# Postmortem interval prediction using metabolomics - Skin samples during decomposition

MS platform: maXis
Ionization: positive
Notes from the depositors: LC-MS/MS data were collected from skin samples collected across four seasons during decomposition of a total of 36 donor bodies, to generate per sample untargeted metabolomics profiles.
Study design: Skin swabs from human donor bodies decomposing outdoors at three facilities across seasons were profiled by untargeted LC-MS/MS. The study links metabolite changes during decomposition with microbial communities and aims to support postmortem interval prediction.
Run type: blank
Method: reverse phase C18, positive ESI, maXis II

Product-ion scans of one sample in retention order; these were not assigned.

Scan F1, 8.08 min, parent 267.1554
- top (above 50% of base peak): 267.155
- high (15-50%): 84.088,226.050
- mid (4-15%): 93.060,111.073,192.053,203.153

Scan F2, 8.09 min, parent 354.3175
- top (above 50% of base peak): 331.296
- high (15-50%): 117.076,131.088,149.104,153.811,189.117,296.268,313.308,314.277,331.256,332.230,332.312,349.276,349.305,352.220
- mid (4-15%): 90.983,171.115,315.289

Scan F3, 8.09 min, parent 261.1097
- top (above 50% of base peak): 261.111
- low (below 4%): 205.046

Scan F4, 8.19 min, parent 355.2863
- top (above 50% of base peak): 331.305,355.282
- high (15-50%): 331.269,332.307,353.292
- mid (4-15%): 117.068,135.060,205.162,313.296,333.311,334.704,336.307,349.304,353.193
- low (below 4%): 99.063,313.276,332.057

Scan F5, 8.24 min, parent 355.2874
- top (above 50% of base peak): 331.298
- high (15-50%): 77.003,95.011,95.069,95.089,97.049,100.054,213.096,222.054,230.147,313.286,314.248,315.268,331.254,332.307,333.275
- mid (4-15%): 295.292,311.159

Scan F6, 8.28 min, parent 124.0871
- top (above 50% of base peak): 124.086
- low (below 4%): 116.092

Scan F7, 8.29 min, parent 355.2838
- top (above 50% of base peak): 331.289
- high (15-50%): 184.895
- mid (4-15%): 313.297

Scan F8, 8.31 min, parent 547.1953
- top (above 50% of base peak): 337.104
- high (15-50%): 337.071,338.108
- mid (4-15%): 203.107,233.077,234.072,307.213,337.041,338.030,338.142,341.187,365.131,483.311
- low (below 4%): 231.056,233.055,323.263,339.112,467.370

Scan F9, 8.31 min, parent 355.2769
- top (above 50% of base peak): 331.296
- high (15-50%): 217.082,332.258,338.335,349.318

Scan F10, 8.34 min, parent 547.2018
- top (above 50% of base peak): 337.107
- high (15-50%): 233.083,337.054,338.096,338.113
- mid (4-15%): 202.925,215.128,233.043,234.083,242.852,261.097,337.000,339.122,342.762,355.252
- low (below 4%): 337.382,360.120,360.982

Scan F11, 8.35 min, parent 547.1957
- top (above 50% of base peak): 337.105
- high (15-50%): 233.076,338.072,338.118
- mid (4-15%): 188.916,234.066,286.834,335.193,339.092,339.130,365.997,410.884,545.324
- low (below 4%): 333.748

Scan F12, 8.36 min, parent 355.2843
- top (above 50% of base peak): 218.925,329.296,331.305,332.311,353.191,353.240,353.345

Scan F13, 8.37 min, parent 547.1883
- top (above 50% of base peak): 337.102
- high (15-50%): 233.078,338.114
- mid (4-15%): 234.085,294.850,323.010,337.034,339.076,365.137,472.327
- low (below 4%): 336.869,445.148

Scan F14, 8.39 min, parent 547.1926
- top (above 50% of base peak): 337.104
- high (15-50%): 233.072,338.103
- mid (4-15%): 275.053,337.010,339.112
- low (below 4%): 545.355

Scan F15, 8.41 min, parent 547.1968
- top (above 50% of base peak): 337.102
- high (15-50%): 233.082
- mid (4-15%): 206.946,234.077,338.107
- low (below 4%): 336.998,377.953,389.390,526.290

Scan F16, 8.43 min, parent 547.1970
- top (above 50% of base peak): 337.104
- high (15-50%): 233.079,338.105
- mid (4-15%): 218.929,337.028,544.423
- low (below 4%): 125.082,233.007,261.097,306.165,545.415

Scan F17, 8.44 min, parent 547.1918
- top (above 50% of base peak): 337.104
- high (15-50%): 233.080,338.105
- mid (4-15%): 235.133,245.115,261.125,337.032,338.070,348.806,355.304,365.141

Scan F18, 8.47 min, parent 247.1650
- top (above 50% of base peak): 124.089
- high (15-50%): 125.093
- mid (4-15%): 245.133

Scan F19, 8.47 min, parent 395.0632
- top (above 50% of base peak): 337.104
- high (15-50%): 95.086,338.102
- mid (4-15%): 184.888,224.097,226.958,378.658,378.964,379.426,393.214

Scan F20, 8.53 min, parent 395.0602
- top (above 50% of base peak): 337.106
- high (15-50%): 338.103
- mid (4-15%): 98.979,165.024,235.072,253.140,305.900,340.780,393.185

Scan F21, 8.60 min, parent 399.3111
- top (above 50% of base peak): 164.920,261.101,339.105,351.834,397.297
- high (15-50%): 110.102,338.111,397.156

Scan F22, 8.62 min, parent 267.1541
- top (above 50% of base peak): 207.134,209.120,242.238,249.152

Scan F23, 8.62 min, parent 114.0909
- top (above 50% of base peak): 114.092
- high (15-50%): 97.063

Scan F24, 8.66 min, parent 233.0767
- top (above 50% of base peak): 233.079
- mid (4-15%): 232.127,233.035,233.132
- low (below 4%): 232.206

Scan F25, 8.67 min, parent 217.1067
- top (above 50% of base peak): 217.105
- mid (4-15%): 216.050,216.142

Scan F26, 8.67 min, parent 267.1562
- top (above 50% of base peak): 267.155
- high (15-50%): 167.112
- mid (4-15%): 231.137,249.114

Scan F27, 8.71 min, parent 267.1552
- top (above 50% of base peak): 267.155
- high (15-50%): 167.147,197.958
- mid (4-15%): 192.125,249.138,249.218
- low (below 4%): 227.218

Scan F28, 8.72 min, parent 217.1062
- top (above 50% of base peak): 217.104
- mid (4-15%): 173.060,175.091,178.103,192.095

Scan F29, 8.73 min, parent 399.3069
- top (above 50% of base peak): 399.312
- high (15-50%): 337.100
- mid (4-15%): 149.059,212.236,218.087,235.172,338.096,340.967,397.290,397.336

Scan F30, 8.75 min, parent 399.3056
- top (above 50% of base peak): 399.300
- high (15-50%): 337.099
- mid (4-15%): 273.089,338.064,353.835
- low (below 4%): 136.049,165.054

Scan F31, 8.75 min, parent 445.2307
- top (above 50% of base peak): 445.234
- high (15-50%): 218.912,261.088,275.919,287.104,320.858,389.168,443.316,443.342
- mid (4-15%): 128.052,179.069,199.143,233.074,255.064,259.047,333.055,333.079,343.126

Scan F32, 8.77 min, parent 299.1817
- top (above 50% of base peak): 141.075,183.147,235.125,297.253,297.276
- high (15-50%): 182.074,184.884,232.045,233.995,269.051,282.261

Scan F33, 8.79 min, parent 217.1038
- top (above 50% of base peak): 217.105
- high (15-50%): 201.152

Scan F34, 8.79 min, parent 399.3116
- top (above 50% of base peak): 399.311
- mid (4-15%): 233.069,255.149,269.238,323.872,337.076,337.109,380.313,397.292

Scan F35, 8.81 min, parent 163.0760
- top (above 50% of base peak): 163.079
- high (15-50%): 105.035

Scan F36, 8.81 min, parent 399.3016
- top (above 50% of base peak): 105.028,233.073,337.098
- high (15-50%): 338.110

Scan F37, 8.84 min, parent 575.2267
- top (above 50% of base peak): 337.102,365.137
- high (15-50%): 261.115,338.106
- mid (4-15%): 233.070,255.162,261.081,261.184,262.117,265.258,268.155,333.234,339.098,366.142,407.208,407.277,409.014,572.265

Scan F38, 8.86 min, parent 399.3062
- top (above 50% of base peak): 190.907,337.110,337.144
- high (15-50%): 147.066,163.051,297.214,334.007,397.275

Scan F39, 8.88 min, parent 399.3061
- top (above 50% of base peak): 399.304
- high (15-50%): 337.108
- mid (4-15%): 163.074,281.151,338.114

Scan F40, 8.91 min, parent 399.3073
- top (above 50% of base peak): 399.310
- mid (4-15%): 163.070,275.044,330.991,337.103,337.170,397.296
- low (below 4%): 307.131,339.120,382.348

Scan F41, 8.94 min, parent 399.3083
- top (above 50% of base peak): 399.311
- mid (4-15%): 188.148,208.920,233.074,337.081,337.123,338.088
- low (below 4%): 397.246,397.294

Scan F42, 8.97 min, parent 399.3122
- top (above 50% of base peak): 399.313
- mid (4-15%): 261.090,305.222,338.341,397.241,397.296,397.332
- low (below 4%): 279.870

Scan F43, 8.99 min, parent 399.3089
- top (above 50% of base peak): 399.305
- mid (4-15%): 82.946,163.080,280.157,286.079,331.002,337.116,362.346,397.262
- low (below 4%): 380.186

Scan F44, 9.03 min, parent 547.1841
- top (above 50% of base peak): 337.108
- high (15-50%): 233.082,267.157,365.094
- mid (4-15%): 233.022,233.111,234.076,237.159,241.009,277.173,305.114,338.000,339.094,351.133,365.139,373.143,532.337,545.475

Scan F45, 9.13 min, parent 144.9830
- top (above 50% of base peak): 121.967,144.981
- mid (4-15%): 103.947,122.930,123.942,123.974,131.949

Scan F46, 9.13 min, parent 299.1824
- top (above 50% of base peak): 121.099,125.131,147.056,231.058,242.233,282.136
- high (15-50%): 279.229

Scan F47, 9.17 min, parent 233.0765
- top (above 50% of base peak): 233.074
- mid (4-15%): 86.164

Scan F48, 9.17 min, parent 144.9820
- top (above 50% of base peak): 121.967,144.982

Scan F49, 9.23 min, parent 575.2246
- top (above 50% of base peak): 261.103,337.104,365.132
- high (15-50%): 233.075,262.109,277.107,338.100,366.105
- mid (4-15%): 259.114,260.079,360.134,365.070,366.154,413.375,446.048,449.262,500.098,507.595

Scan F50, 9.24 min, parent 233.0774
- top (above 50% of base peak): 233.074
- mid (4-15%): 132.022,162.852,190.901,192.148,217.148

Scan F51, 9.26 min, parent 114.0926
- top (above 50% of base peak): 114.092
- mid (4-15%): 114.062

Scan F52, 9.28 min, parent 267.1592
- top (above 50% of base peak): 125.095,181.037,183.112,204.139,248.106
- high (15-50%): 209.118,211.091,249.130

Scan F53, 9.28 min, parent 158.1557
- top (above 50% of base peak): 158.155
- high (15-50%): 95.083,102.088
- mid (4-15%): 108.982

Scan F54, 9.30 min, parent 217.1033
- top (above 50% of base peak): 217.103
- mid (4-15%): 160.086,178.064

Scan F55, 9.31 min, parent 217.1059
- top (above 50% of base peak): 217.110
- high (15-50%): 135.081,198.130
- mid (4-15%): 174.953,181.148

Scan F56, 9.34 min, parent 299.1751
- top (above 50% of base peak): 299.174
- high (15-50%): 151.118,183.137,233.062
- mid (4-15%): 154.045,165.050,179.135,231.007,263.115,263.231,297.166

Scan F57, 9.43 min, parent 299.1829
- top (above 50% of base peak): 299.187
- mid (4-15%): 109.107,255.997,280.116,282.150,283.179,297.179

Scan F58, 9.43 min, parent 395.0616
- top (above 50% of base peak): 337.097
- high (15-50%): 338.112,393.209
- mid (4-15%): 196.774,253.960,267.110,337.028,338.091,378.328,393.309

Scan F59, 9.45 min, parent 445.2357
- top (above 50% of base peak): 132.107,179.068,443.341
- high (15-50%): 141.162,177.002,183.214,220.134,231.025,234.087,316.106,337.090,345.166,371.136,418.037,443.260
- mid (4-15%): 260.033,315.096,404.160

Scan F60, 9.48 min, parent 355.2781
- top (above 50% of base peak): 153.078,247.129,282.280,310.307,337.283,353.246
- high (15-50%): 236.887
